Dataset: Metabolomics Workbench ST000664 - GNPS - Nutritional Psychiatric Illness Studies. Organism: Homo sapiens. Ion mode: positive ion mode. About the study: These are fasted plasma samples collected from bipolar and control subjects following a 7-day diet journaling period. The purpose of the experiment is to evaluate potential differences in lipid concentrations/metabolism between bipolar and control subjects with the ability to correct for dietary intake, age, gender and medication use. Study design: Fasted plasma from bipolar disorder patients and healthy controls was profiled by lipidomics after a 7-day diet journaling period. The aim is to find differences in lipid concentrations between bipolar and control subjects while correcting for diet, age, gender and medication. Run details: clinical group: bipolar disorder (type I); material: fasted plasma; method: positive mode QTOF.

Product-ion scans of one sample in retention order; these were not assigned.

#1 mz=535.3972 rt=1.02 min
535.400:183 518.205:240 517.399:120 499.374:59 475.271:488 432.953:109 415.258:54 414.961:999 414.943:321 393.088:104 341.195:49 341.118:194 256.973:126 256.957:126 195.033:184 181.027:35

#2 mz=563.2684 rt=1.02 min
563.270:999 503.299:128 503.226:43 503.119:43 502.933:57 443.256:120 441.305:40 395.104:38 59.077:15 59.064:115

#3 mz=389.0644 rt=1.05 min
389.065:100 372.198:59 371.051:245 329.000:36 195.035:999 152.994:27 134.979:62 116.968:282

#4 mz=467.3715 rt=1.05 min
467.365:596 450.236:153 449.402:203 449.370:457 449.339:51 431.375:388 431.348:686 431.332:100 413.346:999 407.182:48 407.158:266 403.344:468 355.076:90 351.096:90 347.157:134 347.144:201 273.221:79 219.212:71 149.131:117 141.127:28 85.029:66

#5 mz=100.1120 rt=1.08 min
100.115:648 83.087:761 55.057:999 53.044:39

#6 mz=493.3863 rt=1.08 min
493.389:625 476.353:192 476.306:144 476.263:144 476.243:96 457.361:141 439.344:185 433.029:275 420.258:135 420.237:271 364.176:294 344.242:41 307.105:482 239.010:136 217.014:260 195.057:61 195.033:999 157.110:55 116.966:179 59.063:34

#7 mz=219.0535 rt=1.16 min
203.137:44 189.130:38 159.031:209 158.998:204 98.976:999 71.955:54 56.965:21 54.989:59

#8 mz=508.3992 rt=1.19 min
491.387:566 491.365:999 491.319:232 491.279:464 473.359:837 455.352:810 437.346:200 437.326:109 427.362:72 425.366:72 419.332:107 407.182:35 403.291:70 377.292:68 377.266:288 341.257:97 327.226:63 323.127:94 313.289:46 267.190:28 249.189:83 223.169:208 195.035:219 147.115:21 109.104:55 100.113:52 95.083:76

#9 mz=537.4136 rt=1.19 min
537.420:170 535.664:38 520.438:224 520.394:391 520.261:37 520.227:186 519.401:566 519.385:335 519.346:149 502.400:999 501.412:73 501.387:311 484.395:144 406.326:66 389.316:129 379.291:95 372.952:189 343.295:61 282.064:123 282.048:55 281.049:246 279.124:55 278.209:136 277.208:218 259.063:316 224.177:122 131.081:56 121.107:54

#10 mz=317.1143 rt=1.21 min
317.111:999 282.246:260 274.986:73 264.246:24 264.232:96 256.966:821 214.949:195 196.955:124 196.917:21 154.935:55 152.922:164 98.977:147 95.087:43

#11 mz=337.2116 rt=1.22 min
337.211:287 279.093:251 277.021:67 216.956:103 201.045:50 59.062:999

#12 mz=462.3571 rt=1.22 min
462.351:999 445.366:223 445.340:946 445.303:81 445.121:81 429.097:80 427.362:80 427.326:557 409.307:350 391.300:114 385.315:113 341.015:178 294.206:33 287.170:98 223.170:610 221.155:429 205.164:248 196.043:108 195.037:282 175.147:25 175.129:76 159.119:24 157.125:72 153.091:107 133.098:44 105.070:59 100.109:58

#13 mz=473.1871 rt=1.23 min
473.185:41 420.348:36 390.974:70 279.097:65 195.036:999 116.968:161

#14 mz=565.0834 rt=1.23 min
565.086:119 505.317:41 505.253:41 371.054:999 329.009:116 310.995:48 295.014:39 268.956:56 195.036:237 116.968:35

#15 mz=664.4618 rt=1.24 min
664.458:999 647.448:123 647.421:118 608.405:44 608.377:18 604.348:9 584.460:70 535.307:33 531.261:8 482.850:16 321.237:26 277.222:18 277.209:18 237.146:22 233.188:30 221.140:32 221.131:16 177.112:7 133.086:42 89.064:20 89.057:19

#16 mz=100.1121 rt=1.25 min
100.114:511 83.088:779 59.063:25 55.057:999 53.042:46

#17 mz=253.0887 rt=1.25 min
253.085:78 195.037:999 134.980:69 116.968:692 114.953:24 88.938:27 59.063:400

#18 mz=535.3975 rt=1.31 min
535.392:999 518.406:118 500.379:257 499.380:29 464.369:56 464.355:111 414.970:149 414.944:79 390.341:17 339.250:360 319.228:31 256.979:83 256.961:83 195.043:108 189.133:36 161.138:11 59.065:26

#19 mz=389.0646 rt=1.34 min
371.055:172 195.036:999 152.989:27 134.978:48 116.968:323

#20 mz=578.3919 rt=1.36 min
578.396:112 561.270:24 520.341:999 502.330:59 451.167:26 184.073:181 104.108:22

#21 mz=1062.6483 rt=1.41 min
1062.656:999 544.331:19 543.325:110 542.321:222 520.328:16 484.247:20 483.251:35

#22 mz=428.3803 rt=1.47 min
411.255:24 392.358:23 387.207:23 375.318:23 368.216:25 345.189:57 327.218:31 327.184:268 326.213:21 308.198:39 299.164:25 285.219:25 285.176:202 271.156:44 267.162:999 98.975:23 59.062:34

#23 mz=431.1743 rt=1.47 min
431.176:999 375.166:21 375.124:46 375.100:55 371.262:58 329.223:50 311.217:46 311.198:43 279.115:48 273.194:27 273.172:20 271.205:17 269.191:13 251.192:13 251.175:26 243.018:48 237.082:228 227.090:16 223.055:69 195.035:207 163.053:17 161.039:14 147.118:35 142.991:13 134.983:43 116.967:62 114.952:12 59.062:29

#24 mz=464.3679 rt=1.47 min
447.370:29 447.341:250 447.300:175 447.219:66 447.169:999 447.125:44 447.111:44 429.360:55 429.341:178 411.333:224 401.338:138 391.096:196 387.344:41 387.313:82 369.321:53 343.028:38 335.174:38 335.051:133 279.117:58 259.010:56 223.167:72 223.052:50 217.194:51 195.039:29 195.027:29 187.142:38 161.034:48 149.021:34

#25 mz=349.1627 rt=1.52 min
332.207:276 332.169:173 331.964:276 314.929:252 314.283:168 314.248:134 314.220:168 314.170:134 307.980:732 296.918:310 290.112:129 289.152:999 286.913:128 286.900:658 285.165:160 279.946:317 275.108:252 271.162:125 267.176:248 267.165:542 244.874:178 218.200:112 201.039:134 195.033:265 174.129:150 163.857:121 98.984:113 59.063:131

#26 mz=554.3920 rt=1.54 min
554.393:138 537.414:34 519.408:37 496.339:999 478.333:34 184.073:526

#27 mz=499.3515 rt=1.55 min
499.350:999 497.779:30 482.366:39 481.351:97 464.384:29 463.394:19 431.192:28 391.981:17 367.173:8 327.280:28 217.017:46 211.186:6 195.036:43 187.079:59 186.076:203 185.080:108 184.074:254 59.063:23

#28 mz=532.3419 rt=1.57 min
532.345:253 532.335:120 515.429:288 515.416:157 515.367:196 515.263:79 497.407:77 497.358:116 496.339:501 452.402:638 435.385:259 435.363:999 412.033:141 338.223:127 338.158:127 262.174:112 245.224:81 239.142:89 199.172:98 184.073:55 133.089:299 105.116:53 59.073:27 59.063:67

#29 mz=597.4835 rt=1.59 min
597.485:999 595.607:28 595.447:41 595.397:28 580.156:20 537.335:26 535.291:605 518.327:69 518.304:45 517.351:38 498.341:432 497.365:21 497.340:112 496.326:94 479.269:70 478.251:21 467.276:24 459.255:40 433.168:51 420.180:29 403.219:51 217.022:28 195.038:66 185.080:33 184.072:105 162.945:43 104.107:86 59.063:247

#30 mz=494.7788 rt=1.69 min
478.376:127 478.332:508 478.246:159 478.211:95 477.391:412 477.209:872 476.386:839 473.271:189 464.253:125 458.372:280 441.337:244 436.176:834 435.166:999 431.181:151 393.003:173 375.183:773 375.161:112 374.999:225 301.080:403 239.007:135 229.003:637 217.011:278 184.074:610 183.038:236 165.039:112 136.934:170 123.132:129 104.109:192
